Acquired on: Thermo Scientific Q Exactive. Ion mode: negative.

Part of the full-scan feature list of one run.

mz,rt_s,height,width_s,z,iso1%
114.056,711,6.8e4,18,-,-
116.035,711,6.3e4,38,-,-
163.040,711,3.9e4,55,-,-
147.039,711,3.9e4,33,-,-
227.087,712,3.8e5,172,-,-
92.063,712,1.7e5,8,-,-
245.221,712,1.4e5,8,-,-
379.384,712,1.4e5,7,-,-
322.144,712,8.7e4,10,-,-
221.158,712,6.8e4,10,-,-
94.005,712,6.8e4,73,-,-
123.092,712,6.3e4,8,-,-
155.108,712,4.8e4,91,-,-
461.149,712,4.6e4,10,-,-
157.050,712,3.6e4,130,-,-
112.052,714,2.8e5,252,-,-
289.050,714,2.3e5,36,-,-
74.044,714,1.3e5,10,-,-
118.082,714,9.1e4,10,-,-
116.112,714,8.6e4,20,-,-
367.028,714,6.9e4,10,-,-
105.072,714,6.8e4,13,-,-
167.135,714,6.8e4,9,-,-
247.948,714,5.3e4,25,-,-
186.104,714,4.6e4,80,-,-
149.114,714,3.8e4,10,-,-
269.249,714,3.7e4,84,-,-
283.007,714,3.6e4,13,-,-
120.987,715,7.1e4,17,-,-
377.130,715,6.6e4,10,-,-
283.998,716,4.5e4,16,-,-
202.049,716,4.3e4,61,-,-
141.071,718,8.7e4,10,-,-
212.068,719,6.1e4,42,-,-
95.010,719,5.1e4,23,-,-
243.082,719,4.3e4,27,-,-
101.061,721,4.1e5,125,-,-
74.016,721,4.9e4,42,-,-
261.067,721,4.0e4,29,-,-
116.080,722,3.8e4,81,-,-
160.025,725,5.7e4,15,-,-
116.972,727,5.3e4,20,-,-
381.107,730,3.8e4,16,-,-
368.127,732,3.6e4,15,-,-
140.963,734,9.0e4,30,-,-
162.068,734,6.9e4,13,-,-
94.951,734,6.1e4,57,-,-
285.121,735,5.9e4,15,-,-
141.071,738,8.7e4,35,-,-
130.135,738,7.1e4,34,-,-
97.041,746,4.0e4,10,-,-
115.051,747,2.5e5,10,-,-
99.009,747,4.1e4,27,-,-
134.973,747,3.6e4,56,-,-
123.989,750,5.8e4,61,-,-
96.977,752,1.3e5,77,-,-
198.954,752,5.9e4,47,-,-
140.964,753,8.6e4,31,-,-
130.040,755,6.3e4,18,-,-
94.951,755,5.8e4,22,-,-
144.975,756,6.4e4,46,-,-
112.937,756,5.8e4,9,-,-
162.960,758,2.6e5,47,-,-
100.986,759,9.9e4,54,-,-
280.957,759,4.1e4,37,-,-
143.991,761,8.4e4,44,-,-
193.035,761,4.2e4,13,-,-
328.984,761,3.7e4,60,-,-
286.974,762,6.5e4,49,-,-
159.015,762,4.8e4,79,-,-
222.915,762,3.6e4,33,-,-
228.932,764,2.0e5,40,-,-
246.981,764,1.3e5,57,-,-
270.943,764,1.1e5,44,-,-
294.904,764,5.9e4,38,-,-
116.972,764,5.3e4,44,-,-
101.981,764,5.1e4,41,-,-
173.957,764,4.9e4,66,-,-
204.913,764,4.8e4,41,-,-
310.935,764,4.7e4,43,-,-
332.112,764,4.2e4,9,-,-
334.896,764,4.1e4,34,-,-
256.996,764,4.1e4,53,-,-
268.925,764,3.7e4,38,-,-
154.947,765,2.7e5,67,-,-
204.971,765,2.4e5,47,-,-
188.939,765,1.7e5,44,-,-
232.979,765,4.9e4,70,-,-
181.009,766,3.5e5,53,1,4
223.020,766,1.0e5,81,-,-
196.994,771,1.2e5,70,-,-
285.990,771,3.7e4,9,-,-
245.997,772,1.1e5,16,-,-
246.042,772,8.9e4,16,-,-
304.039,772,3.6e4,14,-,-
222.036,774,2.2e5,16,-,-
327.061,774,3.8e4,11,-,-
186.021,774,3.8e4,13,-,-
272.108,775,2.3e5,13,-,-
88.040,775,1.5e5,29,-,-
305.079,777,1.2e5,13,-,-
174.008,777,9.9e4,16,-,-
303.131,777,6.3e4,13,-,-
282.057,777,6.1e4,14,-,-
176.009,777,5.8e4,13,-,-
249.016,777,5.2e4,13,-,-
276.040,777,5.2e4,26,-,-
350.122,777,4.2e4,13,-,-
363.077,777,4.2e4,10,-,-
189.077,777,4.0e4,19,-,-
128.035,778,3.6e5,39,1,8
102.056,778,2.6e5,11,-,-
281.073,778,2.0e5,13,-,-
293.029,778,1.6e5,11,-,-
233.992,778,1.5e5,21,-,-
168.028,778,1.5e5,10,-,-
353.050,778,1.0e5,14,-,-
303.055,778,9.2e4,13,-,-
180.051,778,8.8e4,14,-,-
236.971,778,8.5e4,97,-,-
296.008,778,7.4e4,17,-,-
287.086,778,7.4e4,10,-,-
116.035,778,7.1e4,45,-,-
309.068,778,6.7e4,10,-,-
140.033,778,6.6e4,13,-,-
235.987,778,5.9e4,18,-,-
341.094,778,5.9e4,11,-,-
422.114,778,5.7e4,11,-,-
99.047,778,5.1e4,78,-,-
275.056,778,4.5e4,11,-,-
216.028,778,4.2e4,11,-,-
158.043,779,3.6e5,14,-,-
294.013,779,2.1e5,17,-,-
125.899,779,9.7e4,26,-,-
89.926,779,8.7e4,34,-,-
216.019,779,8.3e4,17,-,-
334.063,779,6.8e4,11,-,-
400.132,779,6.7e4,10,-,-
127.897,779,5.2e4,37,-,-
173.082,779,4.7e4,64,-,-
262.029,779,4.5e4,14,-,-
292.016,781,3.3e5,11,-,-
123.902,781,3.0e5,37,-,-
462.114,781,2.2e5,7,-,-
197.568,781,2.1e5,7,-,-
202.033,781,2.0e5,16,-,-
125.900,781,1.4e5,39,-,-
140.963,781,1.0e5,18,-,-
295.024,781,6.2e4,16,-,-
116.032,781,6.2e4,14,-,-
232.925,781,4.8e4,14,-,-
355.046,781,4.4e4,14,-,-
293.016,781,4.0e4,10,-,-
242.098,782,1.2e5,23,-,-
484.096,782,6.3e4,6,-,-
144.067,782,5.4e4,125,-,-
175.061,782,4.6e4,49,-,-
300.002,782,4.2e4,11,-,-
214.039,782,3.9e4,13,-,-
221.031,782,3.7e4,19,-,-
118.010,784,3.5e5,4,1,7
99.926,784,3.5e5,17,-,-
236.953,784,3.5e5,14,-,-
272.883,784,3.1e5,9,-,-
192.911,784,2.0e5,9,-,-
217.976,784,1.6e5,9,-,-
147.030,784,8.7e4,47,-,-
173.986,784,8.3e4,9,-,-
155.976,784,6.7e4,10,-,-
100.934,784,5.7e4,10,-,-
132.923,784,4.1e4,6,-,-
538.100,785,3.5e5,4,-,-
128.072,785,7.1e4,87,-,-
135.045,787,2.1e5,189,-,-
528.950,787,1.1e5,7,-,-
98.924,787,1.0e5,6,-,-
95.952,787,8.4e4,10,-,-
130.040,787,7.8e4,20,-,-
612.829,787,6.1e4,7,-,-
648.899,787,5.5e4,7,-,-
112.040,787,5.4e4,29,-,-
127.076,787,5.2e4,114,-,-
271.938,787,5.0e4,10,-,-
148.952,787,4.5e4,91,-,-
684.972,787,4.2e4,6,-,-
195.927,788,4.1e5,7,-,-
79.957,788,4.0e5,8,-,-
260.839,788,3.8e5,6,-,-
314.877,788,2.7e5,7,-,-
261.835,788,2.3e5,7,-,-
97.964,788,2.3e5,8,-,-
176.917,788,2.0e5,6,-,-
218.905,788,1.8e5,8,-,-
257.845,788,1.6e5,6,-,-
254.894,788,1.5e5,6,-,-
98.987,788,1.3e5,6,-,-
492.879,788,1.2e5,8,-,-
180.883,788,1.1e5,6,-,-
254.949,788,1.1e5,7,-,-
158.939,788,9.6e4,27,-,-
178.950,788,8.7e4,7,-,-
316.873,788,7.4e4,6,-,-
470.897,788,7.3e4,7,-,-
330.842,788,6.9e4,7,-,-
100.960,788,6.8e4,7,-,-
100.004,788,5.5e4,192,-,-
122.022,788,5.4e4,27,-,-
120.938,788,4.7e4,8,-,-
136.952,788,4.2e4,8,-,-
220.996,788,4.0e4,59,-,-
352.833,788,3.7e4,7,-,-
336.859,789,4.2e5,10,-,-
197.885,789,1.6e5,7,-,-
127.015,789,1.2e5,194,-,-
130.134,789,8.2e4,46,-,-
409.001,789,7.6e4,7,-,-
434.826,789,7.3e4,7,-,-
232.883,789,6.8e4,8,-,-
116.112,789,6.2e4,46,-,-
198.881,789,6.0e4,7,-,-
338.855,789,6.0e4,8,-,-
99.046,789,5.7e4,9,-,-
110.025,789,4.0e4,177,-,-
118.041,791,3.0e5,144,-,-
456.808,791,1.5e5,8,-,-
320.828,791,1.1e5,8,-,-
141.070,791,1.1e5,40,-,-
294.831,791,9.9e4,8,-,-
143.915,791,9.6e4,11,-,-
96.974,791,9.1e4,7,-,-
248.973,791,6.9e4,190,-,-
318.827,791,6.9e4,8,-,-
226.830,791,4.3e4,7,-,-
316.827,791,4.3e4,7,-,-
322.830,791,3.7e4,7,-,-
270.925,792,3.2e5,6,-,-
216.854,792,2.7e5,6,-,-
343.898,792,2.4e5,8,-,-
238.891,792,1.9e5,13,-,-
88.988,792,1.8e5,13,-,-
253.914,792,1.6e5,4,-,-
358.841,792,1.5e5,7,-,-
357.950,792,1.4e5,11,-,-
218.942,792,1.1e5,13,-,-
478.790,792,7.8e4,6,-,-
176.895,792,7.3e4,7,-,-
379.932,792,6.1e4,13,-,-
316.890,792,4.8e4,6,-,-
157.070,792,4.3e4,92,-,-
162.020,792,4.3e4,187,-,-
135.895,794,3.6e5,11,-,-
217.976,794,3.4e5,4,-,-
285.002,794,2.5e5,7,-,-
196.903,794,2.2e5,10,-,-
200.945,794,2.1e5,17,-,-
133.014,794,2.0e5,42,-,-
173.986,794,1.9e5,4,-,-
155.976,794,1.8e5,4,-,-
132.900,794,1.8e5,11,-,-
116.921,794,1.8e5,7,-,-
166.014,794,1.7e5,20,-,-
100.934,794,1.7e5,6,-,-
273.883,794,1.7e5,7,-,-
165.019,794,1.6e5,61,-,-
196.904,794,1.4e5,13,-,-
161.914,794,1.4e5,9,-,-
260.873,794,1.4e5,9,-,-
132.923,794,1.4e5,9,-,-
221.053,794,1.2e5,19,-,-
137.892,794,1.2e5,11,-,-
259.982,794,1.2e5,9,-,-
122.025,794,8.9e4,39,-,-
237.953,794,8.6e4,16,-,-
116.969,794,8.0e4,20,-,-
113.926,794,7.7e4,6,-,-
177.903,794,5.4e4,14,-,-
173.009,794,5.2e4,14,-,-
129.019,794,5.0e4,50,-,-
189.040,794,4.8e4,11,-,-
175.025,794,4.5e4,9,-,-
341.985,794,4.1e4,7,-,-
115.004,794,4.1e4,33,-,-
205.072,794,4.0e4,24,-,-
379.041,794,3.7e4,7,-,-
181.938,794,3.6e4,14,-,-
74.045,795,9.8e4,16,-,-
265.011,795,5.3e4,7,-,-
97.931,795,3.9e4,24,-,-
214.039,795,3.7e4,10,-,-
259.091,796,2.1e5,10,-,-
127.051,796,1.1e5,10,-,-
127.001,796,6.1e4,190,-,-
167.044,796,5.1e4,10,-,-
245.997,796,4.6e4,10,-,-
227.065,796,4.0e4,9,-,-
195.051,796,3.8e4,33,-,-
304.135,798,2.4e5,13,-,-
203.028,798,1.3e5,19,-,-
292.016,798,1.2e5,17,-,-
156.028,798,9.2e4,11,-,-
222.036,798,8.0e4,14,-,-
195.089,798,7.9e4,7,-,-
249.987,798,7.0e4,14,-,-
334.178,798,5.9e4,10,-,-
116.934,798,4.0e4,42,-,-
191.056,798,3.9e4,56,-,-
123.989,798,3.6e4,48,-,-
140.964,799,1.1e5,13,-,-
116.888,799,8.0e4,14,-,-
159.023,799,4.1e4,35,-,-
234.976,801,2.1e5,119,-,-
203.023,801,1.1e5,72,-,-
145.070,801,4.2e4,59,-,-
133.051,801,4.1e4,88,-,-
245.075,802,3.8e5,14,1,8
104.069,802,2.4e5,12,-,-
223.985,802,1.3e5,12,-,-
159.971,802,7.3e4,22,-,-
372.991,802,3.9e4,9,-,-
101.024,804,3.0e5,373,-,-
245.967,804,5.4e4,20,-,-
166.036,804,5.1e4,16,-,-
267.057,804,5.0e4,14,-,-
219.976,804,4.8e4,17,-,-
186.038,805,4.0e5,20,1,5
278.001,805,3.2e5,49,-,-
208.020,805,1.7e5,22,-,-
188.018,805,7.1e4,24,-,-
279.997,805,6.9e4,16,-,-
320.048,805,5.7e4,19,-,-
105.032,805,5.7e4,14,-,-
191.069,805,5.5e4,7,-,-
202.003,805,5.3e4,17,-,-
189.013,807,3.8e5,14,-,-
290.119,807,3.6e5,14,-,-
103.040,807,2.3e5,170,-,-
88.004,807,8.2e4,182,-,-
253.042,807,7.9e4,12,-,-
126.031,807,6.8e4,155,-,-
275.024,807,5.4e4,14,-,-
77.015,808,2.3e5,49,-,-
104.001,808,2.1e5,13,-,-
90.971,808,2.0e5,46,-,-
144.028,808,1.6e5,22,-,-
231.982,808,1.1e5,23,-,-
202.029,808,5.3e4,72,-,-
248.013,808,4.4e4,22,-,-
333.059,808,3.6e4,7,-,-
214.049,809,3.1e5,7,-,-
158.893,809,8.8e4,22,-,-
236.871,809,7.3e4,20,-,-
268.042,809,4.1e4,19,-,-
300.193,811,1.5e5,17,1,18
239.872,811,7.2e4,19,-,-
159.993,811,4.9e4,19,-,-
316.117,812,3.5e5,7,1,10
240.871,812,2.2e5,22,-,-
162.893,812,2.2e5,22,-,-
242.080,812,2.1e5,7,-,-
160.893,812,1.4e5,22,-,-
156.895,812,1.4e5,22,-,-
159.894,812,1.4e5,23,-,-
238.870,812,1.4e5,19,-,-
242.873,812,8.2e4,17,-,-
117.056,812,8.0e4,192,-,-
92.975,812,7.9e4,92,-,-
114.020,812,6.4e4,101,-,-
130.135,812,6.2e4,30,-,-
171.006,812,5.6e4,9,-,-
116.112,812,4.6e4,26,-,-
346.056,812,3.7e4,17,-,-
132.982,814,2.6e5,113,-,-
237.871,814,1.3e5,20,-,-
234.872,814,1.3e5,17,-,-
161.894,814,8.6e4,19,-,-
164.895,814,8.0e4,24,-,-
194.994,814,7.1e4,6,-,-
159.086,814,6.8e4,70,-,-
203.960,814,5.5e4,20,-,-
102.020,814,4.2e4,107,-,-
96.991,814,3.9e4,9,-,-
256.996,814,3.8e4,36,-,-
137.892,814,3.7e4,14,-,-
136.893,814,3.7e4,11,-,-
118.927,815,2.5e5,14,-,-
135.895,815,1.2e5,16,-,-
100.926,815,6.3e4,14,-,-
130.051,815,4.2e4,128,-,-
125.097,815,4.2e4,109,-,-
194.818,817,7.2e4,14,-,-
407.090,818,1.9e5,12,-,-
314.930,820,1.0e5,30,-,-
132.030,820,4.0e4,39,-,-
141.071,822,8.5e4,10,-,-
280.043,824,6.5e4,14,-,-
238.898,827,6.0e4,20,-,-
165.050,827,4.6e4,200,-,-
276.972,827,3.9e4,25,-,-
354.958,828,2.1e5,22,-,-
120.012,828,2.0e5,22,-,-
